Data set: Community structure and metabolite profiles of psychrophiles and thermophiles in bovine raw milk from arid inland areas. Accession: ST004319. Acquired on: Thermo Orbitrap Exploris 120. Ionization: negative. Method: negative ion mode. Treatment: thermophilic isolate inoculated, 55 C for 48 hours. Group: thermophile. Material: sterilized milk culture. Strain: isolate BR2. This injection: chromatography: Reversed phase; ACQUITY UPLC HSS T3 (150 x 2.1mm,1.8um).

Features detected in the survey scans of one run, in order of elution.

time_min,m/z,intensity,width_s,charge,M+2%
1.21,310.9321,2.9e4,19,-,-
1.21,446.9116,2.8e4,10,-,-
1.21,411.1786,2.7e4,2,-,-
1.21,462.8894,2.6e4,10,-,-
1.21,408.9349,1.7e4,15,1,-
1.21,428.0846,1.4e4,4,-,-
1.21,535.1843,1.4e4,2,-,-
1.21,115.0041,1.4e4,14,-,-
1.21,164.0722,1.0e5,3,1,-
1.21,329.0219,5.9e4,3,1,-
1.21,188.0570,3.2e4,3,-,-
1.21,116.0358,2.8e4,28,-,-
1.21,344.0301,2.2e4,3,-,-
1.21,319.1407,2.1e4,3,-,-
1.21,364.0352,2.0e4,3,-,-
1.21,373.0116,2.0e4,4,-,-
1.21,414.0279,1.4e4,3,-,-
1.22,246.0991,5.8e4,3,-,-
1.22,493.2056,3.7e4,2,-,-
1.22,391.9897,1.5e4,2,-,-
1.22,286.9129,1.3e4,16,-,-
1.22,294.9544,5.3e4,18,-,-
1.22,172.0985,2.6e4,3,-,-
1.22,380.9401,1.4e4,18,-,-
1.23,226.9667,7.8e4,19,1,-
1.23,421.0458,2.3e4,3,-,-
1.23,215.1295,1.5e4,11,-,-
1.23,173.0369,1.3e4,4,-,-
1.23,114.9345,8.7e4,12,-,-
1.23,208.9353,6.4e4,27,-,-
1.23,267.1094,2.4e4,4,-,-
1.23,337.0165,1.7e4,7,-,-
1.23,450.9971,1.5e4,9,-,-
1.23,295.1126,1.4e4,3,-,-
1.24,169.0148,1.0e5,54,-,-
1.24,424.9125,3.0e4,17,-,-
1.24,178.0516,2.5e4,147,-,-
1.24,155.0104,2.1e4,21,-,-
1.24,576.8706,1.3e4,14,-,-
1.25,347.0117,3.1e4,22,-,-
1.25,300.0919,1.9e4,4,-,-
1.27,194.9172,3.0e4,5,-,-
1.28,508.8826,1.9e4,25,-,-
1.28,194.8972,2.8e4,38,-,-
1.28,255.1247,1.7e4,4,-,-
1.29,102.9573,1.4e4,22,-,-
1.30,301.0000,2.5e4,15,-,-
1.31,323.1360,6.9e4,6,1,-
1.31,200.9870,2.1e4,13,-,-
1.31,140.9866,1.4e4,6,-,-
1.31,492.9039,1.3e4,20,-,-
1.32,306.1206,8.4e4,3,1,-
1.32,296.0917,1.6e4,3,-,-
1.32,383.0095,1.7e4,32,-,-
1.33,210.9324,2.6e4,30,-,-
1.33,340.9473,1.8e4,33,-,-
1.33,351.1308,1.6e4,3,-,-
1.33,449.2045,1.3e4,4,-,-
1.34,235.9543,1.9e4,22,-,-
1.35,112.9861,1.7e5,19,1,-
1.35,197.9036,2.5e4,32,-,-
1.35,193.9116,1.4e4,27,-,-
1.35,101.0251,1.1e5,2,-,-
1.35,194.9171,3.8e4,10,-,-
1.35,337.0943,1.9e4,3,-,-
1.35,372.9025,1.6e4,6,-,-
1.36,130.0878,5.8e4,1,1,-
1.36,176.8954,2.7e4,45,-,-
1.37,216.9818,1.5e4,5,-,-
1.37,421.0460,3.7e4,4,1,-
1.37,290.8948,1.4e4,22,-,-
1.38,111.0204,5.8e4,4,-,-
1.38,356.9249,3.6e4,35,-,-
1.38,273.8839,1.0e5,34,-,-
1.38,468.1738,7.9e4,5,1,-
1.38,194.8947,3.1e4,45,-,-
1.38,197.9105,1.4e4,25,-,-
1.39,325.1518,1.8e4,3,-,-
1.39,130.0878,6.1e4,3,-,-
1.41,350.8615,4.8e4,25,-,-
1.41,152.0358,1.6e4,6,-,-
1.42,270.8897,2.7e4,32,-,-
1.42,235.0467,1.3e4,5,-,-
1.42,388.0898,1.4e5,3,1,-
1.42,229.1565,1.7e4,3,-,-
1.43,404.0845,1.4e4,3,-,-
1.44,130.0878,6.0e4,4,-,-
1.44,196.9107,5.9e4,46,-,-
1.44,339.7973,1.6e4,27,-,-
1.44,111.0204,5.4e4,1,-,-
1.44,351.8610,1.3e4,16,-,-
1.44,309.1202,1.3e4,5,-,-
1.45,327.9799,2.3e4,3,-,-
1.45,325.9802,1.5e4,3,-,-
1.45,334.7986,1.6e4,28,-,-
1.45,429.9062,1.3e4,4,-,-
1.46,329.9805,3.3e4,3,-,-
1.46,140.9866,1.4e4,10,-,-
1.47,194.9166,3.7e4,22,-,-
1.48,114.9345,7.3e4,11,-,-
